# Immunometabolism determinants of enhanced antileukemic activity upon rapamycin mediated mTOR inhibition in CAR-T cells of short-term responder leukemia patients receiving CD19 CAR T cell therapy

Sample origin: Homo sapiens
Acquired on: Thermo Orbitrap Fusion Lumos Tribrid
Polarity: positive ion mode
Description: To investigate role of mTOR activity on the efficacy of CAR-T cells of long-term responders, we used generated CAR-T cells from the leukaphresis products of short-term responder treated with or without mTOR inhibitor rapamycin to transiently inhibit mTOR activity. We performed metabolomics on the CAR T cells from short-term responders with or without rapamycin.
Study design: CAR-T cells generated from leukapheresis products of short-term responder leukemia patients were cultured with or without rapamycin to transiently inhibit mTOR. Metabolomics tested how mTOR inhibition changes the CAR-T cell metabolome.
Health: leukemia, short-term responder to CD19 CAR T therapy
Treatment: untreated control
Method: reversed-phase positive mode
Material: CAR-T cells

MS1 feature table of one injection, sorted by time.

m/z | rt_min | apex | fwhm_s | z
832.582 | 16.79 | 6.0e5 | 9 | -
291.121 | 16.79 | 5.7e5 | 5 | -
226.952 | 16.80 | 2.1e6 | 14 | -
423.199 | 16.80 | 1.6e6 | 24 | -
810.598 | 16.80 | 1.5e6 | 29 | 1
557.293 | 16.80 | 1.3e6 | 40 | -
299.062 | 16.80 | 9.7e5 | 11 | -
459.257 | 16.80 | 8.9e5 | 27 | -
381.152 | 16.80 | 8.4e5 | 10 | -
407.242 | 16.80 | 8.2e5 | 31 | -
415.232 | 16.80 | 6.9e5 | 13 | -
403.173 | 16.80 | 6.5e5 | 16 | -
437.254 | 16.80 | 5.4e5 | 4 | -
343.115 | 16.80 | 5.1e5 | 5 | -
680.480 | 16.81 | 2.1e6 | 21 | -
437.215 | 16.81 | 1.4e6 | 27 | -
485.272 | 16.81 | 1.3e6 | 47 | -
781.187 | 16.81 | 1.2e6 | 10 | -
287.148 | 16.81 | 9.9e5 | 30 | -
794.568 | 16.81 | 9.4e5 | 23 | -
517.423 | 16.81 | 9.3e5 | 11 | -
292.176 | 16.81 | 6.6e5 | 18 | -
287.089 | 16.81 | 6.5e5 | 6 | -
797.161 | 16.81 | 6.3e5 | 7 | -
223.064 | 16.81 | 5.8e5 | 6 | -
383.146 | 16.81 | 4.8e5 | 10 | -
353.194 | 16.82 | 1.7e6 | 34 | -
124.076 | 16.82 | 1.6e6 | 38 | -
385.220 | 16.82 | 1.5e6 | 32 | -
357.131 | 16.82 | 9.1e5 | 20 | -
471.257 | 16.82 | 9.0e5 | 17 | -
382.192 | 16.82 | 8.0e5 | 14 | -
742.196 | 16.82 | 6.5e5 | 6 | -
643.330 | 16.82 | 4.9e5 | 6 | -
410.224 | 16.82 | 4.7e5 | 6 | -
685.435 | 16.83 | 1.5e6 | 16 | -
750.543 | 16.83 | 1.4e6 | 19 | -
425.252 | 16.83 | 1.2e6 | 40 | -
503.108 | 16.83 | 9.6e5 | 10 | -
401.157 | 16.83 | 9.2e5 | 21 | -
525.304 | 16.83 | 9.2e5 | 28 | -
456.228 | 16.83 | 7.8e5 | 4 | -
404.197 | 16.83 | 7.7e5 | 6 | -
419.168 | 16.83 | 7.7e5 | 15 | -
417.371 | 16.83 | 5.1e5 | 4 | -
395.388 | 16.84 | 1.7e6 | 9 | -
781.554 | 16.84 | 1.6e6 | 18 | -
785.586 | 16.84 | 1.5e6 | 29 | 1
679.448 | 16.84 | 1.3e6 | 14 | -
782.188 | 16.84 | 1.2e6 | 10 | 1
153.074 | 16.84 | 1.0e6 | 14 | -
154.086 | 16.84 | 6.9e5 | 23 | -
356.070 | 16.84 | 6.3e5 | 5 | -
440.233 | 16.84 | 6.0e5 | 11 | -
177.091 | 16.84 | 5.1e5 | 5 | -
531.407 | 16.84 | 4.8e5 | 4 | -
250.144 | 16.84 | 4.2e5 | 5 | -
345.131 | 16.84 | 2.1e6 | 18 | -
327.121 | 16.84 | 7.8e5 | 24 | -
886.579 | 16.84 | 6.6e5 | 8 | -
368.176 | 16.84 | 6.0e5 | 11 | -
339.121 | 16.84 | 5.9e5 | 11 | -
541.262 | 16.84 | 5.6e5 | 3 | -
304.212 | 16.84 | 5.1e5 | 4 | -
681.484 | 16.85 | 1.2e6 | 20 | -
571.309 | 16.85 | 9.8e5 | 38 | -
761.583 | 16.85 | 9.1e5 | 22 | -
751.547 | 16.85 | 7.4e5 | 8 | -
151.075 | 16.85 | 6.9e5 | 11 | -
262.165 | 16.85 | 5.8e5 | 15 | -
269.248 | 16.85 | 5.0e5 | 7 | -
502.270 | 16.85 | 4.8e5 | 3 | -
271.190 | 16.85 | 3.8e5 | 5 | -
166.086 | 16.86 | 7.5e5 | 11 | -
364.197 | 16.86 | 5.5e5 | 4 | -
422.238 | 16.87 | 3.6e5 | 6 | -
306.895 | 16.88 | 7.1e5 | 5 | -
101.060 | 16.88 | 4.5e5 | 14 | -
180.102 | 16.89 | 1.8e6 | 8 | -
238.907 | 16.89 | 1.0e6 | 5 | -
401.342 | 16.89 | 8.1e5 | 7 | -
120.025 | 16.89 | 5.8e5 | 11 | -
157.086 | 16.89 | 5.5e5 | 13 | -
125.071 | 16.89 | 4.2e5 | 10 | -
167.070 | 16.89 | 4.1e5 | 16 | -
112.519 | 16.90 | 1.3e6 | 3 | -
149.616 | 16.90 | 1.0e6 | 7 | -
439.269 | 16.90 | 5.0e5 | 5 | -
221.154 | 16.90 | 4.2e5 | 6 | -
155.070 | 16.90 | 3.7e5 | 5 | -
145.954 | 16.91 | 1.0e6 | 8 | -
581.330 | 16.91 | 3.6e5 | 4 | -
257.939 | 16.92 | 1.1e6 | 6 | -
309.901 | 16.92 | 7.1e5 | 5 | -
230.140 | 16.92 | 3.4e5 | 6 | -
115.964 | 16.93 | 2.2e6 | 11 | -
291.890 | 16.93 | 2.2e6 | 7 | -
143.959 | 16.93 | 2.1e6 | 9 | -
293.885 | 16.93 | 2.0e6 | 6 | -
101.509 | 16.93 | 1.5e6 | 10 | -
111.519 | 16.93 | 1.5e6 | 7 | -
334.912 | 16.93 | 1.3e6 | 7 | -
142.991 | 16.93 | 1.3e6 | 9 | -
188.979 | 16.93 | 1.3e6 | 8 | -
110.009 | 16.93 | 6.9e5 | 8 | -
161.970 | 16.93 | 6.5e5 | 8 | -
101.012 | 16.93 | 6.3e5 | 10 | -
361.872 | 16.93 | 6.3e5 | 5 | -
128.019 | 16.93 | 5.3e5 | 5 | -
174.957 | 16.93 | 5.0e5 | 10 | -
311.896 | 16.93 | 4.6e5 | 4 | -
138.027 | 16.93 | 3.8e5 | 4 | -
100.014 | 16.94 | 1.7e6 | 9 | -
143.981 | 16.94 | 1.4e6 | 9 | -
100.011 | 16.94 | 1.3e6 | 10 | -
131.533 | 16.94 | 8.0e5 | 10 | -
359.877 | 16.94 | 7.7e5 | 7 | -
289.889 | 16.94 | 6.9e5 | 7 | -
158.986 | 16.94 | 6.4e5 | 11 | -
295.882 | 16.94 | 6.4e5 | 6 | -
116.972 | 16.94 | 6.2e5 | 8 | -
102.509 | 16.94 | 5.6e5 | 7 | -
167.986 | 16.94 | 4.8e5 | 9 | -
239.149 | 16.94 | 3.7e5 | 16 | -
187.985 | 16.94 | 3.3e5 | 3 | -
732.552 | 16.94 | 3.2e5 | 3 | -
137.133 | 16.94 | 3.0e5 | 5 | -
332.916 | 16.95 | 1.5e6 | 7 | -
165.991 | 16.95 | 1.1e6 | 10 | -
117.959 | 16.95 | 9.4e5 | 9 | -
114.016 | 16.95 | 8.2e5 | 9 | -
209.013 | 16.95 | 7.5e5 | 9 | -
125.972 | 16.95 | 5.7e5 | 9 | -
142.984 | 16.95 | 4.4e5 | 10 | -
421.848 | 16.95 | 4.3e5 | 5 | -
832.585 | 16.95 | 4.1e5 | 4 | -
257.138 | 16.95 | 3.6e5 | 17 | -
156.991 | 16.96 | 1.7e6 | 12 | -
275.912 | 16.96 | 8.3e5 | 7 | -
300.878 | 16.96 | 5.3e5 | 7 | -
101.010 | 16.96 | 4.1e5 | 11 | -
364.197 | 16.96 | 3.7e5 | 9 | -
325.126 | 16.96 | 3.3e5 | 22 | -
185.983 | 16.97 | 7.8e5 | 9 | -
314.944 | 16.97 | 5.6e5 | 8 | -
312.326 | 16.97 | 4.3e5 | 8 | -
154.005 | 16.97 | 3.8e5 | 11 | -
190.979 | 16.97 | 3.5e5 | 16 | -
423.843 | 16.97 | 3.1e5 | 5 | -
111.039 | 16.98 | 8.0e5 | 10 | -
343.115 | 16.98 | 3.8e5 | 13 | -
467.225 | 16.98 | 3.2e5 | 13 | -
378.249 | 16.98 | 3.2e5 | 9 | -
341.137 | 16.98 | 3.1e5 | 11 | -
139.018 | 16.99 | 1.4e6 | 11 | -
398.762 | 16.99 | 9.7e5 | 8 | 2
108.517 | 16.99 | 8.1e5 | 11 | -
102.535 | 16.99 | 7.6e5 | 8 | -
143.997 | 16.99 | 7.2e5 | 10 | -
271.917 | 16.99 | 4.0e5 | 10 | -
220.935 | 16.99 | 3.8e5 | 8 | -
785.653 | 16.99 | 3.1e5 | 14 | -
454.426 | 17.00 | 1.1e6 | 14 | 1
112.520 | 17.00 | 1.1e6 | 4 | -
410.762 | 17.00 | 9.1e5 | 8 | 2
255.944 | 17.00 | 8.3e5 | 7 | -
478.329 | 17.00 | 6.2e5 | 5 | -
291.928 | 17.00 | 4.2e5 | 5 | -
730.594 | 17.00 | 3.7e5 | 13 | -
354.932 | 17.01 | 6.6e5 | 16 | -
235.170 | 17.01 | 3.8e5 | 16 | -
181.988 | 17.02 | 8.5e5 | 14 | -
140.962 | 17.02 | 7.6e5 | 16 | -
153.993 | 17.02 | 4.2e5 | 15 | -
221.117 | 17.02 | 3.1e5 | 13 | -
296.155 | 17.03 | 3.1e5 | 13 | -
351.141 | 17.05 | 3.6e5 | 13 | -
110.020 | 17.06 | 1.5e6 | 28 | -
109.522 | 17.06 | 6.1e5 | 16 | -
112.967 | 17.07 | 7.9e5 | 21 | -
168.066 | 17.08 | 1.6e6 | 74 | -
415.232 | 17.08 | 3.6e5 | 10 | -
477.230 | 17.08 | 3.4e5 | 17 | -
703.575 | 17.09 | 2.1e6 | 30 | 1
223.989 | 17.09 | 2.0e6 | 37 | -
813.684 | 17.09 | 5.4e5 | 23 | -
113.964 | 17.10 | 1.7e6 | 12 | -
729.591 | 17.10 | 6.3e5 | 19 | -
475.251 | 17.11 | 3.2e5 | 11 | -
522.355 | 17.14 | 1.8e6 | 11 | 1
119.014 | 17.15 | 5.1e5 | 21 | -
178.991 | 17.16 | 3.2e5 | 30 | -
112.520 | 17.20 | 3.0e5 | 18 | -
494.812 | 17.21 | 6.8e5 | 5 | -
195.993 | 17.25 | 7.6e5 | 37 | -
496.340 | 17.26 | 1.2e6 | 13 | 1
126.972 | 17.26 | 4.2e5 | 45 | -
113.964 | 17.34 | 2.0e6 | 15 | -
165.983 | 17.34 | 7.3e5 | 77 | -
173.030 | 17.34 | 3.4e5 | 42 | -
123.080 | 17.41 | 1.9e6 | 4 | -
132.004 | 17.42 | 4.6e5 | 40 | -
147.031 | 17.45 | 3.3e5 | 27 | -
123.080 | 17.49 | 1.8e6 | 4 | -
118.086 | 17.50 | 1.3e6 | 6 | -
110.020 | 17.55 | 1.5e6 | 58 | -
123.080 | 17.56 | 1.5e6 | 6 | -
128.951 | 17.59 | 1.9e6 | 12 | -
130.966 | 17.59 | 6.8e5 | 10 | -
352.233 | 17.59 | 3.8e5 | 41 | -
115.964 | 17.60 | 5.2e5 | 15 | -
138.995 | 17.60 | 3.8e5 | 77 | -
130.966 | 17.65 | 9.6e5 | 4 | -
111.984 | 17.65 | 6.9e5 | 14 | -
102.034 | 17.75 | 7.9e5 | 9 | -
100.510 | 17.75 | 7.0e5 | 4 | -
204.967 | 17.75 | 6.4e5 | 88 | -
143.040 | 17.76 | 4.7e5 | 25 | -
114.971 | 17.77 | 4.1e5 | 27 | -
100.510 | 17.82 | 6.2e5 | 10 | -
125.986 | 17.83 | 8.7e5 | 4 | -
137.096 | 17.83 | 3.2e5 | 31 | -
115.964 | 17.85 | 4.7e5 | 7 | -
137.987 | 17.86 | 2.2e6 | 25 | 1
130.966 | 17.91 | 1.4e6 | 16 | -
112.018 | 17.91 | 6.8e5 | 5 | -
102.034 | 17.91 | 6.7e5 | 4 | -
139.982 | 17.91 | 4.1e5 | 12 | -
199.975 | 17.91 | 3.4e5 | 17 | -
125.986 | 17.96 | 7.5e5 | 8 | -
112.018 | 17.97 | 6.3e5 | 5 | -
258.887 | 17.98 | 1.5e6 | 9 | 1
172.956 | 17.98 | 7.3e5 | 11 | -
282.910 | 17.98 | 7.0e5 | 9 | 1
241.884 | 18.00 | 3.8e5 | 8 | -
102.034 | 18.05 | 6.3e5 | 9 | -
123.080 | 18.06 | 8.1e5 | 4 | -
112.018 | 18.06 | 6.7e5 | 2 | -
100.510 | 18.06 | 5.5e5 | 7 | -
125.986 | 18.10 | 8.2e5 | 5 | -
130.966 | 18.11 | 1.6e6 | 12 | -
112.018 | 18.12 | 5.5e5 | 4 | -
111.984 | 18.13 | 1.1e6 | 6 | -
102.034 | 18.13 | 5.5e5 | 5 | -
148.977 | 18.14 | 4.3e5 | 28 | -
167.982 | 18.14 | 3.6e5 | 88 | -
118.086 | 18.16 | 1.2e6 | 31 | -
111.984 | 18.18 | 1.0e6 | 5 | -
127.967 | 18.18 | 3.1e5 | 90 | -
118.086 | 18.19 | 1.2e6 | 3 | -
125.986 | 18.19 | 8.7e5 | 5 | -
114.971 | 18.20 | 5.7e5 | 16 | -
139.018 | 18.20 | 3.5e5 | 10 | -
111.020 | 18.29 | 1.1e6 | 4 | -
227.983 | 18.33 | 6.0e5 | 80 | -
115.964 | 18.35 | 4.2e5 | 5 | -
303.884 | 18.36 | 1.6e6 | 67 | -
111.020 | 18.36 | 1.0e6 | 3 | -
139.982 | 18.38 | 1.4e6 | 20 | -
114.971 | 18.38 | 6.4e5 | 10 | -
130.008 | 18.38 | 5.0e5 | 62 | -
112.018 | 18.38 | 4.8e5 | 8 | -
149.956 | 18.38 | 3.9e5 | 48 | -
125.986 | 18.39 | 7.9e5 | 3 | -
139.018 | 18.41 | 3.3e5 | 8 | -
146.980 | 18.42 | 1.8e6 | 24 | -
102.034 | 18.42 | 5.0e5 | 17 | -
114.971 | 18.43 | 6.5e5 | 7 | -
138.091 | 18.45 | 8.9e5 | 4 | -
143.040 | 18.45 | 5.6e5 | 39 | -
275.889 | 18.46 | 3.9e5 | 75 | -
111.020 | 18.47 | 1.1e6 | 6 | -
115.964 | 18.47 | 4.0e5 | 7 | -
118.086 | 18.48 | 1.2e6 | 9 | -
125.986 | 18.48 | 8.8e5 | 13 | -
115.964 | 18.51 | 3.9e5 | 7 | -
138.091 | 18.52 | 8.3e5 | 4 | -
100.510 | 18.53 | 4.9e5 | 15 | -
158.958 | 18.53 | 4.8e5 | 6 | -
138.091 | 18.58 | 8.4e5 | 3 | -
130.008 | 18.58 | 4.3e5 | 8 | -
146.980 | 18.59 | 1.7e6 | 26 | -
100.510 | 18.59 | 4.3e5 | 4 | -
114.971 | 18.60 | 6.6e5 | 3 | -
130.966 | 18.61 | 2.0e6 | 31 | -
139.982 | 18.61 | 1.8e6 | 11 | -
111.984 | 18.61 | 9.7e5 | 30 | -
110.020 | 18.61 | 7.0e5 | 6 | -
123.040 | 18.62 | 4.0e5 | 9 | -
125.986 | 18.64 | 8.6e5 | 3 | -
111.020 | 18.66 | 8.2e5 | 7 | -
110.020 | 18.67 | 6.5e5 | 2 | -
111.968 | 18.67 | 3.9e5 | 73 | -
100.510 | 18.67 | 3.8e5 | 5 | -
102.034 | 18.67 | 3.6e5 | 7 | -
114.971 | 18.68 | 6.2e5 | 9 | -
125.986 | 18.72 | 8.2e5 | 4 | -
110.020 | 18.73 | 6.0e5 | 3 | -
100.510 | 18.73 | 3.9e5 | 5 | -
123.040 | 18.76 | 4.0e5 | 23 | -
130.966 | 18.77 | 1.9e6 | 6 | -
112.018 | 18.78 | 4.2e5 | 33 | -
118.086 | 18.80 | 1.4e6 | 29 | -
111.020 | 18.80 | 8.3e5 | 13 | -
130.966 | 18.82 | 1.8e6 | 16 | -
114.971 | 18.83 | 5.9e5 | 8 | -
110.020 | 18.83 | 5.7e5 | 27 | -
115.964 | 18.83 | 4.4e5 | 8 | -
130.008 | 18.84 | 4.5e5 | 7 | -
100.510 | 18.88 | 3.7e5 | 8 | -
123.080 | 18.92 | 5.0e5 | 7 | -
102.034 | 18.92 | 3.3e5 | 14 | -
115.964 | 18.93 | 3.8e5 | 6 | -
114.971 | 18.94 | 6.4e5 | 10 | -
111.968 | 18.95 | 3.2e5 | 19 | -
125.986 | 18.98 | 8.7e5 | 22 | -
123.080 | 19.01 | 5.0e5 | 48 | -
111.020 | 19.04 | 6.4e5 | 8 | -
115.964 | 19.04 | 3.7e5 | 7 | -
102.034 | 19.06 | 3.2e5 | 7 | -
100.510 | 19.06 | 3.1e5 | 5 | -
138.091 | 19.07 | 4.6e5 | 5 | -
118.086 | 19.08 | 1.4e6 | 5 | -
114.971 | 19.11 | 5.9e5 | 5 | -
122.096 | 19.14 | 1.5e6 | 40 | -
125.986 | 19.14 | 8.1e5 | 3 | -
138.091 | 19.14 | 4.7e5 | 9 | -
115.964 | 19.15 | 3.7e5 | 3 | -
100.510 | 19.15 | 3.2e5 | 5 | -
111.984 | 19.16 | 6.4e5 | 15 | -
130.008 | 19.16 | 4.6e5 | 24 | -
158.957 | 19.16 | 3.2e5 | 8 | -
130.966 | 19.19 | 1.7e6 | 10 | -
111.020 | 19.19 | 5.9e5 | 8 | -
115.964 | 19.22 | 4.0e5 | 5 | -
125.986 | 19.23 | 8.9e5 | 20 | 1
114.971 | 19.23 | 5.6e5 | 5 | -
110.020 | 19.24 | 3.6e5 | 4 | -
111.968 | 19.25 | 3.3e5 | 29 | -
115.964 | 19.26 | 3.3e5 | 3 | -
118.086 | 19.27 | 1.4e6 | 21 | -
110.020 | 19.30 | 3.7e5 | 7 | -
138.986 | 19.36 | 3.1e5 | 41 | -
130.008 | 19.39 | 4.1e5 | 5 | -
115.964 | 19.42 | 3.4e5 | 3 | -
100.510 | 19.42 | 3.2e5 | 6 | -
111.984 | 19.47 | 5.4e5 | 9 | -
130.008 | 19.47 | 4.1e5 | 10 | -
115.964 | 19.48 | 3.7e5 | 7 | -
114.971 | 19.50 | 5.8e5 | 18 | -
118.086 | 19.58 | 1.4e6 | 12 | -
125.986 | 19.58 | 8.7e5 | 7 | -
111.020 | 19.58 | 4.2e5 | 8 | -
111.984 | 19.61 | 4.5e5 | 4 | -
125.986 | 19.64 | 8.7e5 | 4 | -
130.008 | 19.64 | 4.4e5 | 7 | -
115.964 | 19.67 | 3.4e5 | 7 | -
114.971 | 19.70 | 6.1e5 | 19 | -
118.086 | 19.73 | 1.4e6 | 7 | -
111.020 | 19.75 | 3.7e5 | 7 | -
130.008 | 19.76 | 3.8e5 | 4 | -
118.086 | 19.80 | 1.4e6 | 8 | -
130.008 | 19.84 | 4.1e5 | 8 | -
111.020 | 19.86 | 3.5e5 | 12 | -
123.080 | 19.89 | 4.7e5 | 9 | -
158.958 | 19.93 | 4.0e5 | 3 | -
122.096 | 19.95 | 7.5e5 | 3 | -
130.008 | 19.96 | 3.4e5 | 4 | -
